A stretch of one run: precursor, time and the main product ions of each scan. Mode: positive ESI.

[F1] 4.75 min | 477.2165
# weak [≤ 25 %]
213.1627 215.1437 223.0520 243.1736 271.2054 305.0341
# strong [> 25 %]
279.1155 335.1774 361.0969 417.1591

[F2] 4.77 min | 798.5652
# strong [> 25 %]
184.0733 780.5515 798.5565

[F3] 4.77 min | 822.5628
# weak [≤ 25 %]
184.0724 621.3120 639.4933 763.5087
# strong [> 25 %]
804.5464 822.5601

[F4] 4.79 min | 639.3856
# weak [≤ 25 %]
223.0521 272.2097 279.1150 280.1185 335.1776 336.1813 453.1218 454.1257 565.2472 621.3096
# strong [> 25 %]
509.1841 510.1877 566.2496 622.3112

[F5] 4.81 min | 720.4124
# weak [≤ 25 %]
100.1129 184.0739 185.0751 452.1742 465.3462 621.3063 622.1667 660.2402 660.2694 677.2170 678.2626 702.5488 718.0775
# strong [> 25 %]
720.4101

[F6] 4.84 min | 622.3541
# weak [≤ 25 %]
223.0518 224.0548 271.2054 272.2082 279.1143 280.1176 335.1764 336.1799 453.1217 565.2461
# strong [> 25 %]
454.1257 509.1839 510.1881 566.2496

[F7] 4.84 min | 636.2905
# weak [≤ 25 %]
223.0523 271.2049 337.1555 453.1273 509.1819 565.2460 589.2766 619.1852 619.2670 621.2903 621.3188 622.3154
# strong [> 25 %]
510.1857 619.2996

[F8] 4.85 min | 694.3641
# weak [≤ 25 %]
509.1850 565.2485 579.5306
# strong [> 25 %]
621.3072 694.3721

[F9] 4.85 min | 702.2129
# weak [≤ 25 %]
266.9992 297.0824 299.0616 359.0284 519.1373
# strong [> 25 %]
223.0637 281.0514 341.0179 355.0697 371.1010 429.0881 445.1194 667.1743 702.2103

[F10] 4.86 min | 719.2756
# weak [≤ 25 %]
184.0734 281.0559 341.0188 355.0676 367.0969 385.1081 429.0936 465.3467 659.2512 677.2641 689.4116 701.5619
# strong [> 25 %]
719.2756

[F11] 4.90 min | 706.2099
# weak [≤ 25 %]
343.0164 358.0684 359.0679 373.0994 374.0998 375.0997 431.0879 433.0850 447.1172 448.1198 449.1172 671.1725
# strong [> 25 %]
357.0677 706.2097

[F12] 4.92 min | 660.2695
# weak [≤ 25 %]
223.0550 271.1926 279.1079 335.1812 397.0586 433.1589 453.1158 453.1319 509.1741 509.1914 565.2489 621.2964 621.3203
# strong [> 25 %]
660.2694

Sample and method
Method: positive ion mode
Run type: pooled QC
Data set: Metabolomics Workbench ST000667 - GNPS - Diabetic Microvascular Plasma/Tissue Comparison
